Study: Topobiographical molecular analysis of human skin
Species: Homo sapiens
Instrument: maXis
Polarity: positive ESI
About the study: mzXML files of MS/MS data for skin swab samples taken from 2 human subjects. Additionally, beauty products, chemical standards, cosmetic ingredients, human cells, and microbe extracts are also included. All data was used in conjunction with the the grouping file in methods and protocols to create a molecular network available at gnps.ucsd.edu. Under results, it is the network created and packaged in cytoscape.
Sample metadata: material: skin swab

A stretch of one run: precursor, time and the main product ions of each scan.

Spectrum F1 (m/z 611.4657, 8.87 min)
97.098 = 4 | 107.084 = 10 | 109.100 = 6 | 117.089 = 5 | 119.085 = 4 | 121.097 = 6 |
123.114 = 7 | 149.095 = 5 | 149.132 = 5 | 157.105 = 6 | 161.132 = 6 | 173.147 = 4 |
175.108 = 4 | 189.161 = 7 | 202.163 = 4 | 214.154 = 12 | 231.190 = 7 | 243.173 = 7 |
277.216 = 11 | 279.226 = 4 | 285.221 = 10 | 295.225 = 6 | 296.228 = 4 | 341.221 = 4 |
405.349 = 4 | 423.360 = 100 | 424.363 = 46 | 425.365 = 9 | 477.308 = 4 | 559.475 = 5 |
561.469 = 4 | 600.926 = 4 | 607.408 = 8 | 608.426 = 19 | 608.961 = 5 | 611.469 = 4

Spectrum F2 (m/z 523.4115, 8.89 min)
98.984 = 15 | 115.114 = 9 | 125.062 = 9 | 145.120 = 32 | 147.112 = 10 | 155.172 = 9 |
175.014 = 10 | 175.112 = 9 | 197.228 = 8 | 211.163 = 9 | 224.111 = 10 | 229.091 = 9 |
243.099 = 68 | 244.094 = 11 | 249.139 = 9 | 251.181 = 19 | 253.173 = 8 | 263.201 = 9 |
267.274 = 9 | 279.233 = 10 | 288.278 = 9 | 291.202 = 9 | 313.275 = 8 | 315.174 = 16 |
331.167 = 12 | 383.252 = 100 | 384.254 = 37 | 385.263 = 9 | 445.374 = 9 | 479.310 = 28 |
480.327 = 13 | 484.321 = 9 | 505.444 = 12 | 521.214 = 54 | 521.402 = 9 | 523.413 = 41

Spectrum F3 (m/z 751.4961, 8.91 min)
91.055 = 7 | 101.062 = 6 | 107.085 = 8 | 109.103 = 9 | 132.049 = 7 | 167.100 = 7 |
173.154 = 9 | 189.123 = 7 | 217.122 = 7 | 221.145 = 7 | 227.179 = 6 | 231.190 = 6 |
241.197 = 8 | 256.172 = 7 | 262.205 = 6 | 269.172 = 7 | 269.717 = 7 | 289.130 = 7 |
293.207 = 11 | 301.221 = 6 | 309.203 = 6 | 312.289 = 12 | 337.104 = 27 | 345.206 = 6 |
365.126 = 8 | 391.200 = 6 | 407.360 = 6 | 417.259 = 9 | 437.329 = 9 | 685.462 = 7 |
747.532 = 8 | 747.657 = 8 | 748.664 = 13 | 749.529 = 8 | 749.645 = 7 | 751.492 = 100

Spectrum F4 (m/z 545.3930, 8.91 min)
99.039 = 6 | 129.055 = 5 | 135.075 = 5 | 135.115 = 6 | 149.130 = 6 | 151.113 = 6 |
175.015 = 7 | 177.085 = 5 | 185.114 = 19 | 218.198 = 8 | 225.160 = 5 | 265.080 = 16 |
266.245 = 5 | 267.278 = 4 | 268.201 = 5 | 291.156 = 7 | 337.111 = 5 | 345.287 = 7 |
376.990 = 5 | 390.273 = 6 | 405.234 = 10 | 419.357 = 5 | 477.304 = 15 | 478.317 = 6 |
525.389 = 5 | 526.422 = 10 | 536.161 = 5 | 543.284 = 6 | 543.403 = 6 | 543.485 = 5 |
545.393 = 100

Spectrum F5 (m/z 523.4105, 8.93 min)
89.061 = 5 | 91.059 = 5 | 95.046 = 6 | 98.983 = 14 | 127.075 = 5 | 131.110 = 5 |
145.121 = 33 | 163.111 = 5 | 167.059 = 4 | 169.023 = 5 | 175.007 = 4 | 181.194 = 4 |
187.033 = 16 | 189.060 = 4 | 201.172 = 4 | 203.148 = 5 | 210.222 = 5 | 226.175 = 4 |
239.144 = 5 | 243.099 = 100 | 244.101 = 8 | 251.159 = 5 | 253.183 = 4 | 267.138 = 5 |
309.187 = 6 | 309.335 = 4 | 319.062 = 5 | 383.254 = 91 | 384.256 = 19 | 385.259 = 14 |
479.311 = 5 | 506.338 = 4 | 520.396 = 10 | 521.208 = 12 | 521.382 = 7 | 523.412 = 79

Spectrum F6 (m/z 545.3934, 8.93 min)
109.098 = 4 | 120.963 = 4 | 137.093 = 3 | 141.105 = 3 | 142.989 = 4 | 146.980 = 5 |
159.110 = 4 | 177.048 = 4 | 185.113 = 20 | 191.088 = 5 | 217.136 = 4 | 261.114 = 3 |
265.078 = 12 | 266.079 = 4 | 266.245 = 4 | 287.159 = 4 | 291.192 = 4 | 317.310 = 4 |
337.109 = 3 | 405.238 = 7 | 477.312 = 7 | 478.315 = 5 | 498.495 = 4 | 499.329 = 4 |
507.390 = 2 | 507.410 = 3 | 508.402 = 4 | 510.450 = 4 | 511.429 = 5 | 512.439 = 4 |
526.412 = 3 | 542.408 = 4 | 543.385 = 8 | 543.510 = 2 | 545.392 = 100

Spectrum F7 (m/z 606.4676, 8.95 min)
115.113 = 8 | 173.152 = 13 | 174.158 = 10 | 193.144 = 5 | 207.064 = 7 | 225.074 = 22 |
231.192 = 6 | 233.168 = 10 | 233.198 = 5 | 255.226 = 7 | 261.108 = 7 | 269.717 = 11 |
278.721 = 6 | 284.265 = 6 | 295.189 = 7 | 301.217 = 6 | 330.234 = 7 | 365.136 = 8 |
366.139 = 8 | 369.653 = 5 | 395.320 = 5 | 493.269 = 6 | 545.384 = 17 | 597.953 = 19 |
598.453 = 8 | 598.960 = 9 | 600.433 = 9 | 600.933 = 11 | 603.415 = 5 | 604.527 = 5 |
606.465 = 100

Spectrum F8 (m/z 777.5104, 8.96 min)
115.111 = 8 | 116.081 = 7 | 119.085 = 5 | 141.116 = 6 | 161.138 = 6 | 173.152 = 18 |
175.017 = 5 | 175.129 = 8 | 201.116 = 5 | 231.192 = 9 | 233.175 = 10 | 241.193 = 6 |
243.167 = 5 | 244.157 = 6 | 269.716 = 6 | 283.260 = 15 | 289.234 = 7 | 291.213 = 11 |
293.209 = 8 | 297.280 = 5 | 298.740 = 5 | 301.214 = 6 | 327.775 = 5 | 337.307 = 7 |
347.815 = 5 | 427.276 = 6 | 461.283 = 5 | 538.429 = 5 | 539.402 = 5 | 656.964 = 5 |
738.516 = 6 | 772.584 = 6 | 774.500 = 6 | 774.551 = 8 | 775.563 = 9 | 777.511 = 100

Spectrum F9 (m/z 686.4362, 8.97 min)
105.068 = 9 | 131.082 = 17 | 173.131 = 11 | 190.163 = 10 | 192.068 = 10 | 207.133 = 9 |
211.094 = 12 | 227.130 = 11 | 233.079 = 11 | 233.168 = 15 | 234.153 = 11 | 239.843 = 11 |
243.158 = 10 | 269.095 = 10 | 270.707 = 9 | 273.193 = 11 | 290.147 = 10 | 295.185 = 11 |
301.276 = 11 | 308.146 = 13 | 325.165 = 16 | 329.252 = 10 | 331.225 = 11 | 340.116 = 10 |
365.136 = 20 | 377.326 = 18 | 385.152 = 11 | 403.239 = 10 | 411.362 = 12 | 481.389 = 12 |
497.279 = 11 | 536.438 = 11 | 665.459 = 11 | 666.469 = 15 | 683.482 = 11 | 686.435 = 100

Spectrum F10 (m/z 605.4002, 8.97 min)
101.094 = 11 | 115.111 = 18 | 133.065 = 9 | 147.051 = 10 | 152.080 = 9 | 153.089 = 10 |
166.822 = 11 | 173.152 = 21 | 174.141 = 14 | 175.132 = 12 | 185.133 = 9 | 189.054 = 14 |
203.162 = 13 | 214.146 = 10 | 230.078 = 13 | 231.191 = 14 | 272.710 = 10 | 289.230 = 15 |
291.215 = 12 | 298.744 = 28 | 325.188 = 9 | 340.241 = 11 | 347.286 = 19 | 357.778 = 10 |
372.238 = 11 | 398.282 = 9 | 405.319 = 12 | 413.280 = 9 | 445.340 = 11 | 476.378 = 9 |
528.222 = 9 | 597.943 = 14 | 598.453 = 10 | 602.431 = 29 | 603.450 = 11 | 605.401 = 100

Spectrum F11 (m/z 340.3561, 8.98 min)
105.032 = 34 | 163.074 = 42 | 175.028 = 7 | 253.139 = 6 | 277.786 = 7 | 293.746 = 7 |
338.107 = 39 | 338.345 = 6 | 340.355 = 100

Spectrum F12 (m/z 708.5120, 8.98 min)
151.066 = 4 | 171.078 = 4 | 173.149 = 4 | 183.120 = 4 | 185.136 = 5 | 193.122 = 4 |
199.102 = 4 | 238.217 = 4 | 251.045 = 5 | 265.253 = 4 | 293.194 = 4 | 327.077 = 17 |
328.075 = 5 | 329.184 = 4 | 365.134 = 100 | 366.134 = 20 | 383.140 = 26 | 384.143 = 9 |
437.255 = 7 | 439.201 = 32 | 440.201 = 8 | 487.358 = 4 | 495.264 = 23 | 496.265 = 8 |
607.385 = 4 | 621.423 = 5 | 622.459 = 4 | 631.437 = 4 | 663.450 = 41 | 664.454 = 20 |
665.461 = 5 | 705.522 = 8 | 705.635 = 5 | 706.510 = 6 | 706.627 = 5 | 708.509 = 14

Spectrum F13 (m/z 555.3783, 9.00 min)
95.081 = 6 | 98.984 = 5 | 100.087 = 12 | 105.032 = 30 | 106.033 = 6 | 111.084 = 6 |
119.083 = 6 | 129.053 = 6 | 139.067 = 6 | 153.128 = 6 | 155.083 = 7 | 159.080 = 5 |
161.127 = 8 | 177.090 = 100 | 177.941 = 7 | 178.093 = 18 | 179.106 = 9 | 209.115 = 4 |
211.134 = 7 | 215.131 = 7 | 218.151 = 6 | 226.112 = 6 | 233.168 = 5 | 283.180 = 7 |
343.262 = 6 | 379.275 = 6 | 475.384 = 6 | 507.421 = 6 | 522.404 = 5 | 524.432 = 5 |
537.386 = 6 | 539.425 = 5 | 553.440 = 10 | 553.779 = 7 | 555.378 = 4

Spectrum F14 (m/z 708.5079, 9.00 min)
120.087 = 5 | 131.086 = 4 | 199.060 = 4 | 233.120 = 4 | 241.196 = 4 | 252.045 = 6 |
295.254 = 4 | 307.106 = 7 | 322.255 = 4 | 327.076 = 20 | 327.163 = 5 | 363.167 = 5 |
363.252 = 4 | 365.133 = 100 | 366.136 = 18 | 367.148 = 10 | 381.264 = 4 | 383.139 = 24 |
384.133 = 7 | 389.283 = 5 | 439.201 = 30 | 440.205 = 9 | 452.852 = 4 | 495.261 = 15 |
496.261 = 6 | 551.326 = 5 | 607.399 = 5 | 621.430 = 7 | 663.454 = 28 | 664.458 = 22 |
665.461 = 7 | 705.504 = 8 | 705.568 = 8 | 706.583 = 7 | 706.633 = 7 | 708.506 = 35

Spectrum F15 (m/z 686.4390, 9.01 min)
105.072 = 15 | 143.088 = 8 | 161.138 = 9 | 174.140 = 11 | 193.119 = 9 | 196.142 = 8 |
206.129 = 9 | 215.147 = 8 | 216.139 = 8 | 227.131 = 8 | 234.150 = 9 | 235.155 = 8 |
239.846 = 10 | 244.129 = 8 | 246.143 = 8 | 271.257 = 9 | 309.258 = 8 | 343.214 = 8 |
347.238 = 9 | 367.138 = 8 | 399.191 = 8 | 399.223 = 8 | 401.231 = 10 | 406.803 = 10 |
433.401 = 8 | 498.268 = 14 | 509.438 = 9 | 525.438 = 14 | 665.453 = 11 | 666.466 = 15 |
682.564 = 11 | 683.976 = 8 | 684.482 = 10 | 684.526 = 15 | 684.608 = 11 | 686.439 = 100

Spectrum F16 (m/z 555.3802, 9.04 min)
105.034 = 35 | 123.042 = 22 | 124.043 = 7 | 127.037 = 8 | 141.113 = 11 | 167.105 = 7 |
169.121 = 7 | 174.941 = 9 | 177.088 = 100 | 178.098 = 17 | 179.100 = 9 | 197.111 = 8 |
209.119 = 7 | 221.118 = 8 | 227.124 = 4 | 249.178 = 7 | 254.205 = 7 | 262.247 = 11 |
263.191 = 7 | 265.143 = 7 | 270.269 = 8 | 278.214 = 10 | 279.236 = 7 | 297.276 = 8 |
391.353 = 7 | 500.294 = 9 | 509.222 = 7 | 522.416 = 6 | 524.409 = 7 | 536.428 = 7 |
536.463 = 7 | 538.336 = 7 | 539.428 = 5 | 550.434 = 7 | 552.450 = 6

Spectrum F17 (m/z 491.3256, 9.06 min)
115.056 = 6 | 163.074 = 5 | 177.128 = 5 | 195.138 = 6 | 221.141 = 6 | 239.227 = 7 |
265.253 = 6 | 308.793 = 5 | 321.110 = 7 | 327.255 = 5 | 337.149 = 10 | 351.197 = 5 |
451.153 = 5 | 483.831 = 6 | 489.320 = 4 | 491.327 = 100

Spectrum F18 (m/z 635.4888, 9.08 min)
115.071 = 8 | 115.111 = 15 | 117.093 = 7 | 147.131 = 6 | 173.152 = 35 | 175.131 = 10 |
211.092 = 9 | 232.192 = 7 | 233.167 = 8 | 234.176 = 8 | 244.185 = 6 | 283.259 = 9 |
284.268 = 9 | 290.226 = 7 | 291.214 = 10 | 310.115 = 6 | 429.291 = 6 | 459.008 = 6 |
477.797 = 6 | 530.907 = 6 | 614.966 = 6 | 626.970 = 18 | 627.478 = 28 | 627.980 = 13 |
629.455 = 8 | 630.467 = 6 | 631.181 = 7 | 632.146 = 7 | 632.583 = 8 | 633.452 = 7 |
633.596 = 8 | 635.485 = 100

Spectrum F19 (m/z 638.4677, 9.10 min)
108.054 = 6 | 115.109 = 7 | 117.088 = 8 | 173.152 = 7 | 174.156 = 12 | 193.141 = 8 |
233.171 = 7 | 241.197 = 6 | 269.720 = 12 | 272.199 = 7 | 298.742 = 10 | 313.283 = 7 |
417.299 = 7 | 485.385 = 7 | 626.979 = 28 | 627.477 = 15 | 627.977 = 8 | 629.446 = 10 |
630.452 = 8 | 630.582 = 8 | 630.961 = 7 | 635.488 = 76 | 635.991 = 92 | 636.126 = 8 |
636.203 = 8 | 636.493 = 46 | 638.469 = 100

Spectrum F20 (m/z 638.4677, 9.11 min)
115.111 = 12 | 141.107 = 4 | 157.116 = 4 | 173.152 = 19 | 231.189 = 7 | 233.172 = 8 |
269.717 = 11 | 279.163 = 4 | 289.228 = 7 | 310.280 = 5 | 327.766 = 6 | 371.232 = 5 |
411.358 = 5 | 507.404 = 6 | 509.307 = 4 | 617.451 = 7 | 618.453 = 5 | 619.460 = 4 |
626.974 = 10 | 627.473 = 21 | 627.976 = 8 | 629.948 = 4 | 635.484 = 83 | 635.990 = 56 |
636.063 = 5 | 636.342 = 4 | 636.488 = 38 | 638.467 = 100

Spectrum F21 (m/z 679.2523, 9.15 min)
141.111 = 5 | 145.098 = 5 | 153.126 = 7 | 176.132 = 5 | 177.125 = 6 | 182.153 = 5 |
184.072 = 5 | 217.154 = 7 | 231.195 = 7 | 233.179 = 5 | 262.179 = 5 | 267.161 = 5 |
283.260 = 13 | 284.269 = 6 | 337.104 = 58 | 338.109 = 10 | 353.224 = 5 | 365.134 = 100 |
366.139 = 29 | 367.142 = 7 | 383.136 = 5 | 384.142 = 6 | 389.252 = 6 | 408.304 = 5 |
440.189 = 5 | 451.335 = 5 | 607.398 = 5 | 608.425 = 5 | 663.456 = 8 | 664.454 = 8 |
675.489 = 6 | 676.511 = 8 | 676.602 = 8 | 677.464 = 13 | 677.518 = 7 | 677.616 = 11

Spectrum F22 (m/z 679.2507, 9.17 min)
111.080 = 3 | 115.110 = 4 | 121.101 = 4 | 135.024 = 3 | 142.065 = 3 | 161.132 = 4 |
173.168 = 3 | 178.087 = 3 | 210.116 = 5 | 233.175 = 3 | 237.181 = 3 | 267.168 = 3 |
269.717 = 4 | 270.256 = 3 | 279.125 = 3 | 283.259 = 14 | 284.263 = 15 | 297.218 = 3 |
299.729 = 3 | 309.270 = 3 | 333.305 = 3 | 337.104 = 59 | 338.107 = 12 | 339.101 = 4 |
365.134 = 100 | 366.137 = 20 | 376.226 = 3 | 377.234 = 4 | 405.244 = 3 | 439.196 = 7 |
459.328 = 4 | 607.377 = 4 | 676.506 = 5 | 676.605 = 4 | 677.468 = 7 | 677.610 = 8

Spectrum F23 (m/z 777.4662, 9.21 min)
105.033 = 11 | 157.101 = 6 | 177.086 = 16 | 177.120 = 7 | 178.089 = 6 | 187.148 = 7 |
209.157 = 7 | 211.151 = 8 | 233.174 = 7 | 243.171 = 7 | 259.172 = 6 | 270.224 = 7 |
281.071 = 7 | 283.265 = 8 | 285.215 = 7 | 291.151 = 8 | 302.150 = 7 | 337.098 = 13 |
359.993 = 7 | 377.195 = 14 | 378.194 = 11 | 398.382 = 7 | 400.176 = 10 | 417.183 = 18 |
446.339 = 6 | 472.856 = 7 | 497.155 = 8 | 498.167 = 7 | 638.327 = 9 | 743.493 = 7 |
774.067 = 6 | 774.620 = 7 | 774.664 = 7 | 775.522 = 11 | 775.590 = 21 | 777.467 = 100

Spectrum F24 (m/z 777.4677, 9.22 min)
101.058 = 6 | 105.033 = 6 | 137.088 = 6 | 161.095 = 6 | 161.133 = 6 | 177.090 = 13 |
193.119 = 6 | 211.131 = 6 | 236.156 = 6 | 238.164 = 7 | 255.151 = 6 | 255.227 = 12 |
291.202 = 6 | 297.273 = 7 | 303.167 = 6 | 339.244 = 7 | 371.104 = 6 | 377.199 = 6 |
378.193 = 9 | 393.232 = 7 | 399.176 = 18 | 417.188 = 23 | 418.190 = 10 | 452.370 = 6 |
455.284 = 6 | 460.268 = 7 | 497.155 = 15 | 498.162 = 6 | 637.310 = 8 | 638.303 = 9 |
745.826 = 7 | 759.670 = 7 | 774.555 = 12 | 774.642 = 8 | 775.585 = 8 | 777.465 = 100

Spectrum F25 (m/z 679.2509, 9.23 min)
135.115 = 7 | 175.070 = 4 | 175.131 = 4 | 199.066 = 4 | 261.124 = 4 | 267.238 = 4 |
283.262 = 22 | 284.263 = 8 | 303.239 = 5 | 310.298 = 4 | 327.095 = 4 | 331.167 = 4 |
336.310 = 5 | 337.105 = 46 | 338.109 = 25 | 339.113 = 5 | 349.236 = 4 | 361.235 = 6 |
364.128 = 4 | 364.929 = 4 | 365.134 = 100 | 366.136 = 26 | 367.136 = 14 | 409.285 = 4 |
417.811 = 4 | 451.352 = 4 | 465.340 = 6 | 489.353 = 4 | 655.904 = 4 | 663.444 = 11 |
676.186 = 5 | 676.523 = 4 | 676.604 = 9 | 677.465 = 9 | 677.520 = 6 | 677.611 = 12

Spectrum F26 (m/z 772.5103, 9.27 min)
101.060 = 8 | 105.031 = 14 | 109.100 = 8 | 135.117 = 8 | 153.028 = 9 | 161.133 = 14 |
167.053 = 9 | 175.009 = 8 | 177.089 = 44 | 178.098 = 8 | 201.110 = 9 | 215.148 = 11 |
247.211 = 9 | 277.210 = 8 | 281.061 = 8 | 281.243 = 10 | 293.208 = 8 | 297.112 = 8 |
309.283 = 20 | 310.284 = 14 | 323.223 = 8 | 324.902 = 9 | 351.213 = 14 | 360.016 = 8 |
377.194 = 100 | 378.196 = 31 | 407.300 = 9 | 417.185 = 19 | 561.390 = 21 | 605.476 = 9 |
755.485 = 54 | 756.493 = 28 | 757.478 = 10 | 769.534 = 11 | 769.613 = 8 | 770.617 = 21

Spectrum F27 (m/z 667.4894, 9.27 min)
115.112 = 9 | 117.088 = 14 | 135.073 = 7 | 151.110 = 8 | 161.140 = 8 | 167.108 = 9 |
173.152 = 14 | 179.115 = 11 | 221.117 = 8 | 234.177 = 7 | 298.271 = 8 | 327.759 = 12 |
365.133 = 17 | 369.258 = 12 | 427.383 = 8 | 487.345 = 7 | 495.397 = 8 | 655.998 = 10 |
656.493 = 20 | 657.000 = 9 | 657.481 = 8 | 659.988 = 10 | 663.553 = 12 | 663.816 = 8 |
664.003 = 13 | 664.154 = 8 | 664.509 = 100 | 665.009 = 85 | 665.316 = 10 | 665.422 = 13 |
665.513 = 46 | 667.488 = 74

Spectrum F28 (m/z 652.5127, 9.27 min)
107.083 = 7 | 109.063 = 8 | 116.080 = 7 | 125.095 = 7 | 137.130 = 9 | 139.071 = 7 |
141.114 = 7 | 147.081 = 7 | 147.119 = 7 | 153.091 = 7 | 157.097 = 10 | 173.149 = 7 |
194.082 = 8 | 209.146 = 7 | 223.132 = 9 | 225.148 = 7 | 231.190 = 11 | 233.176 = 9 |
270.217 = 7 | 279.155 = 8 | 283.262 = 20 | 295.233 = 7 | 309.273 = 9 | 318.185 = 7 |
337.105 = 100 | 338.108 = 18 | 342.165 = 7 | 345.231 = 8 | 361.242 = 15 | 378.234 = 7 |
401.244 = 7 | 411.361 = 45 | 412.364 = 15 | 466.308 = 7 | 599.454 = 8 | 649.470 = 9

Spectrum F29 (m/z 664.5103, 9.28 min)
117.092 = 4 | 173.154 = 7 | 175.132 = 4 | 223.091 = 3 | 231.166 = 3 | 231.195 = 4 |
234.153 = 3 | 283.184 = 4 | 309.284 = 3 | 327.761 = 4 | 329.747 = 3 | 337.106 = 3 |
349.716 = 3 | 365.130 = 3 | 371.241 = 3 | 411.362 = 4 | 535.379 = 3 | 629.503 = 3 |
656.010 = 5 | 656.500 = 15 | 657.000 = 4 | 660.945 = 3 | 661.464 = 8 | 661.531 = 6 |
662.162 = 4 | 662.474 = 4 | 662.529 = 4 | 664.509 = 100

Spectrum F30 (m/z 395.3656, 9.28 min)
95.084 = 9 | 103.057 = 7 | 105.070 = 9 | 116.063 = 9 | 119.087 = 9 | 125.128 = 8 |
130.074 = 7 | 131.086 = 13 | 133.098 = 13 | 135.117 = 9 | 145.102 = 17 | 153.160 = 7 |
159.113 = 16 | 161.130 = 13 | 177.111 = 8 | 187.149 = 7 | 195.124 = 11 | 201.923 = 8 |
207.215 = 9 | 213.157 = 10 | 214.177 = 10 | 215.175 = 8 | 219.133 = 8 | 228.179 = 8 |
230.191 = 9 | 239.181 = 8 | 255.207 = 8 | 271.235 = 8 | 275.333 = 8 | 289.282 = 7 |
290.297 = 8 | 301.287 = 8 | 313.226 = 7 | 348.320 = 7 | 393.354 = 9 | 395.368 = 100
